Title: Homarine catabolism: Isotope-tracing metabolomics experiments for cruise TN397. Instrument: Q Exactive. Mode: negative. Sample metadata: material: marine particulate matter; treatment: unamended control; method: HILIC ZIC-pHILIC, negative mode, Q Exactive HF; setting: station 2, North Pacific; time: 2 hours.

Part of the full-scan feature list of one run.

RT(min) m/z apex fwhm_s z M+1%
6.19 173.083 5.9e5 4 - -
6.19 149.046 5.5e5 4 - -
6.19 162.066 5.5e5 4 - -
6.19 112.040 5.4e5 4 - -
6.19 93.008 5.2e5 4 - -
6.19 186.078 5.2e5 4 - -
6.19 146.071 5.1e5 4 - -
6.23 80.964 6.3e5 5 - -
6.28 136.039 5.1e5 22 - -
6.32 106.040 2.1e7 11 1 5
6.34 114.935 8.2e5 12 - -
6.34 61.016 8.2e5 4 - -
6.37 61.987 4.1e6 9 - -
6.38 114.935 7.4e5 5 - -
6.48 91.029 1.4e6 6 - -
6.49 61.017 8.1e5 5 - -
6.49 114.935 7.7e5 5 - -
6.54 61.987 4.6e6 10 - -
6.54 121.051 1.3e6 5 - -
6.57 91.029 1.5e6 5 - -
6.63 124.990 2.6e7 7 1 2
6.65 61.017 6.4e5 8 - -
6.68 80.964 8.5e5 53 - -
6.72 91.029 1.3e6 8 - -
6.74 128.034 8.0e6 16 1 6
6.78 61.017 5.8e5 10 - -
6.86 130.086 5.5e5 21 1 10
6.98 248.973 3.1e7 478 - -
6.98 107.035 1.5e7 4 1 4
6.98 83.024 8.8e6 4 1 3
6.98 61.987 7.8e6 5 - -
6.98 109.040 6.6e6 4 1 6
6.98 82.040 5.3e6 3 - -
6.98 91.029 4.6e6 4 1 5
6.98 121.051 4.6e6 4 - -
6.98 132.056 4.1e6 4 1 7
6.98 145.051 3.4e6 4 1 6
6.98 120.056 2.7e6 4 1 6
6.98 131.035 2.6e6 4 - -
6.98 66.009 2.5e6 4 - -
6.98 134.035 2.3e6 4 - -
6.98 118.040 2.2e6 4 - -
6.98 92.024 2.0e6 19 1 4
6.98 148.051 1.8e6 4 - -
6.98 136.051 1.8e6 4 - -
6.98 90.009 1.8e6 4 - -
6.98 163.062 1.7e6 4 1 6
6.98 122.035 1.7e6 4 - -
6.98 124.051 1.5e6 4 - -
6.98 68.013 1.5e6 12 - -
6.98 81.045 1.4e6 6 - -
6.98 123.055 1.4e6 4 1 7
6.98 157.051 1.3e6 4 - -
6.98 147.067 1.3e6 4 - -
6.98 105.045 1.3e6 4 - -
6.98 171.067 1.3e6 4 - -
6.98 135.067 1.3e6 4 - -
6.98 159.067 1.2e6 4 - -
6.98 96.959 1.2e6 4 - -
6.98 95.024 1.2e6 4 - -
6.98 175.062 1.1e6 4 - -
6.98 130.040 1.1e6 6 - -
6.98 150.066 1.1e6 4 - -
6.98 111.055 1.0e6 4 - -
6.98 108.056 9.9e5 4 - -
6.98 97.040 9.0e5 4 - -
6.98 138.066 8.5e5 4 - -
6.98 108.019 8.2e5 4 - -
6.98 177.078 8.1e5 4 - -
6.98 160.062 7.6e5 4 - -
6.98 162.066 7.4e5 4 - -
6.98 173.083 7.3e5 4 - -
6.98 172.062 7.2e5 4 - -
6.98 93.008 7.0e5 4 - -
6.98 134.071 7.0e5 4 - -
6.98 186.078 6.9e5 4 - -
6.98 96.056 6.9e5 4 - -
6.98 114.935 6.9e5 20 - -
6.98 149.046 6.8e5 4 - -
6.98 144.056 6.5e5 4 - -
6.98 200.094 6.3e5 5 - -
6.98 146.071 6.3e5 4 - -
6.98 84.019 6.1e5 4 - -
6.98 202.073 5.7e5 4 - -
6.98 119.024 5.6e5 4 - -
6.98 225.089 5.5e5 5 - -
6.98 189.078 5.3e5 4 - -
6.98 161.046 5.2e5 4 - -
6.98 69.008 5.2e5 6 - -
7.03 82.040 1.5e6 10 - -
7.03 82.029 6.0e5 19 - -
7.04 76.987 5.1e5 4 - -
7.16 114.935 5.4e5 43 - -
7.27 75.008 2.6e6 12 1 2
7.29 61.017 9.5e5 5 - -
7.29 80.964 9.4e5 11 - -
7.30 76.969 7.0e5 192 - -
7.42 61.017 8.7e5 6 - -
7.44 166.054 2.5e6 508 - -
7.45 96.976 5.1e5 190 - -
